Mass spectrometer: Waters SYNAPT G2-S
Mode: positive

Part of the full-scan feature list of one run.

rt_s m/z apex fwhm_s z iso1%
739 119.079 1.9e2 16 - -
741 663.448 4.6e2 12 - -
741 451.180 3.4e2 27 - -
744 237.183 5.0e2 16 - -
744 173.077 4.9e2 23 - -
744 326.214 3.5e2 25 - -
744 181.138 3.0e2 23 - -
744 98.064 3.0e2 12 - -
746 109.095 3.5e2 56 - -
746 123.110 3.1e2 25 - -
746 289.216 3.0e2 78 - -
746 213.106 2.2e2 21 - -
748 840.333 3.9e2 23 - -
748 279.230 3.8e2 34 - -
748 281.101 3.4e2 27 - -
748 154.127 2.7e2 35 - -
748 163.142 2.4e2 25 - -
748 223.203 2.3e2 15 - -
748 152.076 1.9e2 21 - -
750 273.164 4.7e2 16 - -
750 105.062 3.7e2 31 - -
750 431.343 3.3e2 25 - -
750 593.143 3.1e2 20 - -
750 425.336 2.8e2 20 - -
750 384.267 2.4e2 21 - -
750 892.576 2.2e2 23 - -
752 173.127 5.1e2 12 - -
752 371.186 4.5e2 14 - -
752 140.987 3.8e2 18 - -
752 373.190 3.5e2 33 - -
752 551.446 2.9e2 18 - -
752 449.270 2.0e2 22 - -
754 457.300 4.8e2 44 - -
754 591.232 2.8e2 20 - -
754 142.978 2.5e2 16 - -
754 81.063 2.1e2 32 - -
757 343.226 4.3e2 27 - -
759 347.200 4.4e2 11 - -
759 818.388 3.7e2 54 - -
759 463.313 3.5e2 12 - -
760 363.254 4.1e2 14 - -
760 227.125 3.5e2 12 - -
760 133.079 2.1e2 7 - -
762 614.506 4.6e2 22 - -
762 158.090 4.1e2 14 - -
762 679.464 2.4e2 21 - -
764 397.275 4.6e2 27 - -
764 245.224 3.8e2 51 - -
764 379.226 3.8e2 16 - -
764 459.280 3.5e2 16 - -
764 314.217 3.2e2 39 - -
764 350.254 2.4e2 16 - -
765 399.330 5.0e2 21 - -
765 551.345 4.6e2 41 - -
765 467.237 3.9e2 11 - -
765 367.268 2.5e2 16 - -
765 522.611 2.4e2 7 - -
767 663.446 4.7e2 28 - -
767 214.250 4.2e2 36 - -
767 202.107 3.8e2 17 - -
767 592.153 3.3e2 13 - -
767 133.968 3.2e2 49 - -
767 206.101 3.1e2 13 - -
767 313.275 3.1e2 50 - -
767 219.206 3.0e2 59 - -
771 154.128 3.5e2 22 - -
771 199.143 3.5e2 35 - -
771 172.128 3.5e2 19 - -
771 675.538 3.0e2 38 - -
771 228.200 2.7e2 15 - -
771 373.193 2.7e2 22 - -
773 145.948 4.7e2 96 - -
773 250.858 4.4e2 20 - -
773 451.182 4.4e2 19 - -
773 326.216 3.9e2 35 - -
773 229.139 3.4e2 29 - -
773 747.591 3.4e2 29 - -
773 293.246 3.0e2 17 - -
773 128.075 2.8e2 15 - -
775 732.574 4.9e2 24 - -
775 138.966 4.9e2 34 - -
775 760.607 4.7e2 15 - -
775 469.337 3.1e2 21 - -
775 123.110 3.0e2 22 - -
775 136.068 2.7e2 17 - -
777 677.502 4.6e2 39 - -
777 196.151 4.4e2 13 - -
777 169.103 4.0e2 13 - -
777 114.085 3.8e2 23 - -
777 322.181 3.7e2 40 - -
777 192.085 2.1e2 26 - -
779 79.989 4.4e2 28 - -
779 703.528 4.4e2 26 - -
779 91.497 4.1e2 42 - -
779 209.150 4.0e2 23 - -
781 327.231 4.7e2 13 - -
781 661.523 4.3e2 36 - -
781 112.089 4.1e2 11 - -
781 482.376 3.3e2 13 - -
781 413.295 2.9e2 23 - -
